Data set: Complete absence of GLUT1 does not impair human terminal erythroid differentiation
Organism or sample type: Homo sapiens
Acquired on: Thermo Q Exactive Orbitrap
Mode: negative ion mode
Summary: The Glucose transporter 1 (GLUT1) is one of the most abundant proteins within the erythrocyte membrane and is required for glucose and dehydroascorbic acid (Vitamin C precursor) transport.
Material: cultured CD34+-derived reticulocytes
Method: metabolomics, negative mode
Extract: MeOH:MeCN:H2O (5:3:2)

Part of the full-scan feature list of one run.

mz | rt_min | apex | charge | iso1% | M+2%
623.976 | 0.51 | 5.7e3 | - | - | -
362.084 | 0.51 | 5.3e3 | - | - | -
128.070 | 0.51 | 5.3e3 | - | - | -
388.944 | 0.52 | 4.7e4 | - | - | -
488.044 | 0.52 | 4.6e4 | 1 | 13 | -
360.971 | 0.52 | 3.1e4 | - | - | -
552.893 | 0.52 | 2.6e4 | - | - | -
827.057 | 0.52 | 2.3e4 | 1 | 41 | -
594.004 | 0.52 | 2.2e4 | - | - | -
368.999 | 0.52 | 2.1e4 | - | - | -
136.963 | 0.52 | 1.9e4 | - | - | -
570.037 | 0.52 | 1.7e4 | - | - | -
148.963 | 0.52 | 1.6e4 | - | - | -
626.930 | 0.52 | 1.3e4 | - | - | -
289.009 | 0.52 | 1.2e4 | - | - | -
266.900 | 0.52 | 1.2e4 | - | - | -
376.099 | 0.52 | 9.7e3 | - | - | -
322.003 | 0.52 | 7.9e3 | - | - | -
396.994 | 0.52 | 7.4e3 | - | - | -
424.009 | 0.52 | 6.8e3 | - | - | -
72.639 | 0.52 | 5.1e3 | - | - | -
284.911 | 0.53 | 4.0e4 | - | - | -
482.961 | 0.53 | 2.7e4 | - | - | -
877.103 | 0.53 | 2.0e4 | - | - | -
568.009 | 0.53 | 1.8e4 | 1 | 26 | -
540.976 | 0.53 | 1.7e4 | - | - | -
296.498 | 0.53 | 1.3e4 | - | - | -
678.984 | 0.53 | 1.3e4 | - | - | -
210.539 | 0.53 | 1.2e4 | - | - | -
845.984 | 0.53 | 1.2e4 | - | - | -
793.927 | 0.53 | 1.1e4 | - | - | -
528.037 | 0.53 | 9.5e3 | - | - | -
514.038 | 0.53 | 8.6e3 | - | - | -
263.475 | 0.53 | 8.5e3 | - | - | -
215.043 | 0.53 | 7.1e3 | - | - | -
200.993 | 0.53 | 7.0e3 | - | - | -
418.955 | 0.53 | 6.6e3 | - | - | -
481.977 | 0.53 | 6.4e3 | - | - | -
645.014 | 0.53 | 6.3e3 | - | - | -
150.521 | 0.53 | 5.8e3 | - | - | -
556.926 | 0.53 | 5.6e3 | - | - | -
170.045 | 0.53 | 4.1e3 | - | - | -
290.967 | 0.53 | 3.6e4 | - | - | -
440.011 | 0.53 | 2.6e4 | - | - | -
380.015 | 0.53 | 2.5e4 | - | - | -
387.035 | 0.53 | 2.4e4 | - | - | -
175.024 | 0.53 | 2.3e4 | - | - | -
561.907 | 0.53 | 1.9e4 | - | - | -
872.033 | 0.53 | 1.8e4 | - | - | -
184.954 | 0.53 | 1.7e4 | - | - | -
323.028 | 0.53 | 1.5e4 | - | - | -
107.520 | 0.53 | 1.2e4 | - | - | -
458.937 | 0.53 | 9.8e3 | - | - | -
747.090 | 0.53 | 9.8e3 | - | - | -
534.071 | 0.53 | 8.2e3 | - | - | -
272.060 | 0.53 | 8.0e3 | - | - | -
512.898 | 0.53 | 7.8e3 | - | - | -
472.926 | 0.53 | 7.7e3 | - | - | -
198.040 | 0.53 | 7.6e3 | - | - | -
573.963 | 0.53 | 7.6e3 | - | - | -
129.027 | 0.53 | 5.6e3 | - | - | -
436.955 | 0.54 | 6.3e4 | - | - | -
338.066 | 0.54 | 5.0e4 | - | - | -
298.930 | 0.54 | 4.8e4 | - | - | -
399.046 | 0.54 | 4.5e4 | - | - | -
275.008 | 0.54 | 4.5e4 | - | - | -
709.112 | 0.54 | 4.1e4 | 1 | 25 | 18
524.981 | 0.54 | 4.0e4 | - | - | -
372.984 | 0.54 | 3.9e4 | - | - | -
620.020 | 0.54 | 3.4e4 | 1 | 21 | -
580.091 | 0.54 | 3.3e4 | 1 | 23 | -
384.901 | 0.54 | 3.3e4 | - | - | -
230.963 | 0.54 | 2.9e4 | - | - | -
691.981 | 0.54 | 2.7e4 | - | - | -
200.952 | 0.54 | 2.6e4 | - | - | -
196.922 | 0.54 | 2.6e4 | - | - | -
176.925 | 0.54 | 2.6e4 | - | - | -
236.023 | 0.54 | 2.5e4 | - | - | -
158.024 | 0.54 | 2.5e4 | - | - | -
292.944 | 0.54 | 2.4e4 | - | - | -
216.909 | 0.54 | 2.2e4 | - | - | -
280.450 | 0.54 | 2.2e4 | - | - | -
226.996 | 0.54 | 2.2e4 | - | - | -
248.934 | 0.54 | 2.1e4 | - | - | -
157.086 | 0.54 | 1.9e4 | - | - | -
303.036 | 0.54 | 1.8e4 | - | - | -
148.990 | 0.54 | 1.8e4 | - | - | -
306.960 | 0.54 | 1.8e4 | - | - | -
582.107 | 0.54 | 1.7e4 | - | - | -
196.884 | 0.54 | 1.6e4 | - | - | -
122.984 | 0.54 | 1.6e4 | - | - | -
97.958 | 0.54 | 1.6e4 | - | - | -
219.011 | 0.54 | 1.6e4 | - | - | -
415.024 | 0.54 | 1.5e4 | - | - | -
206.967 | 0.54 | 1.5e4 | - | - | -
526.997 | 0.54 | 1.5e4 | - | - | -
520.054 | 0.54 | 1.4e4 | - | - | -
202.948 | 0.54 | 1.4e4 | - | - | -
378.896 | 0.54 | 1.3e4 | - | - | -
432.933 | 0.54 | 1.3e4 | - | - | -
91.020 | 0.54 | 1.2e4 | - | - | -
280.919 | 0.54 | 1.2e4 | - | - | -
615.013 | 0.54 | 1.2e4 | - | - | -
628.056 | 0.54 | 1.2e4 | - | - | -
86.023 | 0.54 | 1.1e4 | - | - | -
386.095 | 0.54 | 1.1e4 | - | - | -
583.016 | 0.54 | 9.7e3 | - | - | -
306.066 | 0.54 | 9.6e3 | - | - | -
563.068 | 0.54 | 9.6e3 | - | - | -
563.903 | 0.54 | 8.5e3 | - | - | -
766.017 | 0.54 | 8.2e3 | - | - | -
95.023 | 0.54 | 8.0e3 | - | - | -
344.907 | 0.54 | 7.5e3 | - | - | -
281.448 | 0.54 | 7.2e3 | - | - | -
204.944 | 0.54 | 6.5e3 | - | - | -
90.026 | 0.54 | 6.1e3 | - | - | -
607.913 | 0.54 | 5.3e3 | - | - | -
130.094 | 0.54 | 4.9e3 | - | - | -
166.043 | 0.54 | 4.3e3 | - | - | -
359.005 | 0.55 | 4.7e4 | - | - | -
490.059 | 0.55 | 3.5e4 | - | - | -
408.108 | 0.55 | 2.7e4 | - | - | -
377.012 | 0.55 | 2.5e4 | - | - | -
288.987 | 0.55 | 2.0e4 | - | - | -
605.072 | 0.55 | 1.6e4 | - | - | -
523.989 | 0.55 | 1.3e4 | - | - | -
310.969 | 0.55 | 9.8e3 | - | - | -
268.916 | 0.55 | 9.8e3 | - | - | -
639.128 | 0.55 | 8.8e3 | - | - | -
550.081 | 0.55 | 8.3e3 | - | - | -
352.968 | 0.55 | 8.2e3 | - | - | -
114.940 | 0.55 | 7.6e3 | - | - | -
536.068 | 0.55 | 7.4e3 | - | - | -
277.021 | 0.55 | 6.3e3 | - | - | -
370.978 | 0.55 | 2.1e4 | - | - | -
447.020 | 0.55 | 1.9e4 | - | - | -
210.028 | 0.56 | 2.9e4 | - | - | -
434.949 | 0.56 | 2.7e4 | - | - | -
326.979 | 0.56 | 2.6e4 | - | - | -
445.015 | 0.56 | 2.4e4 | - | - | -
344.917 | 0.56 | 1.8e4 | - | - | -
229.046 | 0.56 | 1.7e4 | - | - | -
282.020 | 0.56 | 6.5e3 | - | - | -
604.069 | 0.56 | 5.9e4 | - | - | -
566.051 | 0.56 | 4.7e4 | 1 | 33 | -
216.918 | 0.56 | 3.3e4 | - | - | -
521.982 | 0.56 | 3.1e4 | - | - | -
384.911 | 0.56 | 3.0e4 | - | - | -
282.916 | 0.56 | 2.8e4 | - | - | -
442.017 | 0.56 | 2.6e4 | - | - | -
318.094 | 0.56 | 2.6e4 | - | - | -
284.968 | 0.56 | 2.2e4 | - | - | -
247.057 | 0.56 | 2.2e4 | - | - | -
840.041 | 0.56 | 2.2e4 | - | - | -
387.000 | 0.56 | 2.1e4 | - | - | -
417.009 | 0.56 | 1.1e4 | - | - | -
338.004 | 0.56 | 8.0e3 | - | - | -
436.966 | 0.57 | 3.9e4 | - | - | -
354.984 | 0.57 | 2.1e4 | - | - | -
276.020 | 0.57 | 1.6e4 | - | - | -
188.056 | 0.57 | 1.4e4 | - | - | -
364.082 | 0.57 | 1.3e4 | - | - | -
149.008 | 0.57 | 1.2e4 | - | - | -
588.075 | 0.57 | 1.0e4 | - | - | -
431.036 | 0.57 | 1.0e4 | - | - | -
182.996 | 0.57 | 8.0e3 | - | - | -
114.931 | 0.58 | 6.4e4 | - | - | -
174.040 | 0.58 | 6.4e4 | - | - | -
192.893 | 0.58 | 5.6e4 | - | - | -
450.118 | 0.58 | 3.5e4 | - | - | -
308.978 | 0.58 | 3.3e4 | - | - | -
205.034 | 0.58 | 3.1e4 | - | - | -
130.997 | 0.58 | 2.8e4 | - | - | -
268.974 | 0.58 | 2.7e4 | - | - | -
284.978 | 0.58 | 2.7e4 | - | - | -
309.506 | 0.58 | 2.5e4 | - | - | -
234.061 | 0.58 | 2.3e4 | - | - | -
180.858 | 0.58 | 2.3e4 | - | - | -
288.839 | 0.58 | 2.1e4 | - | - | -
67.017 | 0.58 | 2.0e4 | - | - | -
177.859 | 0.58 | 1.8e4 | - | - | -
159.029 | 0.58 | 1.7e4 | - | - | -
359.015 | 0.58 | 1.5e4 | - | - | -
390.900 | 0.58 | 4.9e4 | - | - | -
303.094 | 0.58 | 4.8e4 | - | - | -
282.962 | 0.58 | 3.9e4 | - | - | -
343.091 | 0.58 | 3.4e4 | - | - | -
286.843 | 0.58 | 2.6e4 | - | - | -
230.006 | 0.58 | 2.6e4 | - | - | -
275.125 | 0.58 | 2.4e4 | - | - | -
326.988 | 0.58 | 2.2e4 | - | - | -
429.020 | 0.58 | 2.0e4 | - | - | -
103.038 | 0.58 | 2.0e4 | - | - | -
364.944 | 0.58 | 1.8e4 | - | - | -
333.059 | 0.59 | 6.0e4 | - | - | -
523.076 | 0.59 | 5.4e4 | - | - | -
523.999 | 0.59 | 3.3e4 | - | - | -
387.117 | 0.59 | 3.3e4 | - | - | -
196.950 | 0.59 | 2.9e4 | - | - | -
72.991 | 0.59 | 1.7e4 | - | - | -
